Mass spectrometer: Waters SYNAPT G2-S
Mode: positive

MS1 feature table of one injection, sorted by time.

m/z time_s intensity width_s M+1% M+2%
247.094 156 3.2e3 34 - -
369.152 160 2.2e5 17 - -
135.045 160 3.6e4 22 - -
130.050 160 3.3e4 17 - -
193.121 160 9.0e3 17 - -
208.096 160 6.7e3 17 - -
269.136 160 6.4e3 20 - -
107.050 160 3.9e3 20 - -
251.126 160 3.7e3 25 15 -
107.086 160 3.7e3 20 - -
328.212 165 1.8e4 20 - -
297.145 165 1.7e4 25 - -
223.095 165 8.7e3 17 - -
193.050 165 6.8e3 22 - -
387.126 165 6.4e3 13 - -
232.986 168 4.1e4 12 - -
235.170 168 3.7e4 25 - -
237.074 168 2.4e4 20 - -
374.084 168 2.3e4 17 - -
130.066 168 1.9e4 17 - -
451.193 168 1.6e4 17 22 -
226.969 168 1.6e4 12 - -
177.128 168 1.2e4 25 - -
330.227 168 1.1e4 20 - -
176.071 168 8.5e3 20 - -
429.211 168 7.3e3 24 - -
217.159 168 3.6e3 12 - -
105.070 168 3.5e3 86 - -
133.065 168 3.4e3 17 - -
121.029 173 4.8e4 29 - -
249.110 173 8.0e3 15 - -
239.126 173 7.8e3 29 - -
307.115 173 5.6e3 24 - -
397.110 177 1.1e4 12 - -
221.079 177 7.3e3 12 - -
166.086 177 4.9e3 33 - -
453.209 177 3.5e3 69 - -
304.155 177 2.9e3 29 - -
279.132 180 2.3e5 28 - -
257.150 180 1.9e5 15 - -
305.111 180 5.6e4 32 - -
272.186 180 3.3e4 12 - -
344.207 180 3.1e4 12 17 -
130.050 180 2.3e4 15 - -
427.193 180 1.7e4 15 - -
137.060 180 1.0e4 15 - -
147.078 180 9.6e3 15 - -
129.067 180 8.9e3 15 - -
666.343 180 6.7e3 12 - -
175.148 180 6.2e3 20 - -
666.543 180 5.5e3 12 - -
262.105 180 5.1e3 24 - -
471.219 180 4.6e3 25 - -
111.081 180 4.1e3 28 - -
281.137 180 3.6e3 24 - -
109.065 180 3.5e3 37 - -
239.089 185 2.6e4 17 - -
483.147 185 6.8e3 40 - -
197.081 185 5.4e3 24 - -
316.211 185 4.9e3 20 - -
207.100 185 4.6e3 74 - -
209.079 185 4.1e3 17 - -
123.081 185 3.4e3 32 - -
120.081 185 2.9e3 24 - -
399.126 188 6.0e3 20 - -
689.108 188 4.7e3 12 - -
469.168 188 4.6e3 17 - -
151.076 188 4.0e3 17 - -
399.164 188 2.8e3 37 - -
321.150 193 3.0e4 28 - -
369.207 193 8.6e3 17 - -
288.084 193 8.2e3 20 - -
203.107 193 7.2e3 17 - -
463.157 193 7.1e3 17 - -
157.102 193 6.2e3 17 - -
449.177 193 6.0e3 17 - -
217.159 193 5.5e3 21 - -
209.116 193 5.3e3 37 - -
163.076 193 4.7e3 32 - -
175.112 193 4.6e3 17 - -
265.144 193 3.9e3 28 - -
407.130 193 2.9e3 40 24 -
291.132 197 2.2e4 13 - -
365.121 197 6.6e3 13 - -
248.090 197 6.5e3 20 - -
107.050 197 4.0e3 17 - -
272.186 202 6.5e4 15 16 -
345.152 202 4.1e4 15 - -
330.228 202 3.5e4 15 17 -
213.113 202 6.4e3 25 - -
188.071 202 3.3e3 20 - -
284.186 205 1.2e5 17 - -
473.199 205 1.0e4 17 - -
239.139 205 6.7e3 15 - -
287.147 205 6.0e3 33 16 -
387.162 205 4.3e3 24 - -
843.624 205 3.9e3 12 - -
843.375 205 3.8e3 12 - -
165.092 205 3.4e3 25 - -
247.095 205 3.1e3 33 - -
